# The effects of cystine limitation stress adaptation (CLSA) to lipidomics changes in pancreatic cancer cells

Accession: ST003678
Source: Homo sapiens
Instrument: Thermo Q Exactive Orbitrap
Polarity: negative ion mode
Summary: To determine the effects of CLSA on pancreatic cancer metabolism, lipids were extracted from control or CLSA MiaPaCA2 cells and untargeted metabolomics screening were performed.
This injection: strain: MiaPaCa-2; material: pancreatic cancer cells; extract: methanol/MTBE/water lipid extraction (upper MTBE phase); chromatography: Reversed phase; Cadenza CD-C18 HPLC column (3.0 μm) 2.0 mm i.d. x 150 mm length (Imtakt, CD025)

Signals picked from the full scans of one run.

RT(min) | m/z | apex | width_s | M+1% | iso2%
24.46 | 805.5847 | 7.7e4 | 25 | - | -
24.46 | 212.9800 | 7.1e4 | 42 | - | -
24.46 | 326.9892 | 6.5e4 | 69 | - | -
24.46 | 257.0057 | 6.3e4 | 39 | - | -
24.46 | 551.2708 | 6.2e4 | 49 | - | -
24.46 | 243.1968 | 5.9e4 | 42 | - | -
24.46 | 255.1605 | 5.6e4 | 39 | - | -
24.51 | 896.6820 | 6.3e5 | 12 | 53 | -
24.51 | 669.5819 | 2.7e5 | 12 | - | -
24.51 | 992.7322 | 2.4e5 | 12 | - | -
24.51 | 720.5806 | 1.5e5 | 12 | - | -
24.51 | 684.5464 | 1.1e5 | 16 | 54 | -
24.51 | 362.1544 | 7.8e4 | 99 | - | -
24.51 | 335.0142 | 7.7e4 | 65 | - | -
24.51 | 327.1454 | 7.5e4 | 22 | - | -
24.51 | 155.0360 | 7.3e4 | 19 | - | -
24.51 | 353.0049 | 7.1e4 | 39 | - | -
24.51 | 445.1720 | 7.0e4 | 22 | - | -
24.51 | 844.9541 | 6.0e4 | 42 | - | -
24.51 | 533.2237 | 5.9e4 | 25 | - | -
24.51 | 271.1915 | 5.7e4 | 22 | - | -
24.55 | 856.6951 | 6.0e5 | 16 | - | -
24.55 | 900.6547 | 4.5e5 | 12 | 64 | 18
24.55 | 898.6955 | 3.7e5 | 19 | 47 | -
24.55 | 818.5968 | 2.3e5 | 16 | - | -
24.55 | 163.0523 | 1.3e5 | 72 | - | -
24.55 | 255.0265 | 1.2e5 | 91 | - | -
24.55 | 144.9245 | 1.2e5 | 69 | - | -
24.55 | 860.6610 | 1.0e5 | 12 | - | -
24.55 | 290.1331 | 7.5e4 | 69 | - | -
24.55 | 433.0123 | 7.1e4 | 69 | - | -
24.55 | 152.0363 | 7.1e4 | 49 | - | -
24.55 | 465.1985 | 6.8e4 | 62 | - | -
24.55 | 331.1038 | 6.8e4 | 45 | - | -
24.55 | 501.0362 | 6.7e4 | 62 | - | -
24.55 | 332.9223 | 6.7e4 | 19 | - | -
24.55 | 275.1502 | 6.5e4 | 22 | - | -
24.55 | 547.2398 | 6.3e4 | 72 | - | -
24.55 | 565.2519 | 6.2e4 | 32 | - | -
24.55 | 431.1558 | 6.0e4 | 39 | - | -
